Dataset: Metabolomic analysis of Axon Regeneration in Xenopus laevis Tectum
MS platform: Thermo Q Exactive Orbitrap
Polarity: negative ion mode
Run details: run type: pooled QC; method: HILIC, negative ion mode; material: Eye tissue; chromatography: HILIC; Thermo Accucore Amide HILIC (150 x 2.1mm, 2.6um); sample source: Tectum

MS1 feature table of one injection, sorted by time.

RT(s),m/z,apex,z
596,105.959,8.8e5,-
596,158.846,6.8e5,-
596,166.832,3.3e5,-
596,138.859,3.3e5,-
596,84.950,2.2e5,-
596,155.873,1.5e5,-
596,171.834,5.0e4,-
597,194.905,2.8e5,-
597,136.891,2.4e5,-
597,99.925,1.4e5,-
597,113.925,5.6e4,-
598,115.920,1.1e6,-
598,134.894,7.3e5,-
598,136.891,1.8e5,-
599,119.946,2.4e5,-
599,210.931,1.2e5,-
599,175.959,9.3e4,-
600,135.075,2.5e5,-
602,138.859,2.5e5,-
603,186.103,2.3e5,-
604,138.859,3.1e5,-
604,128.959,1.1e5,-
604,172.084,7.6e4,-
604,172.091,6.6e4,-
605,109.040,1.6e5,-
605,102.956,1.1e5,-
605,91.011,5.3e4,-
607,134.894,2.9e5,-
607,189.975,9.4e4,-
608,158.978,3.8e5,-
608,121.028,2.0e5,-
608,121.943,7.8e4,-
608,105.045,6.1e4,-
609,134.894,9.1e5,-
609,135.075,3.3e5,-
609,194.905,2.9e5,-
609,136.891,2.8e5,-
609,99.925,1.8e5,-
609,116.920,1.6e5,-
609,145.923,1.5e5,-
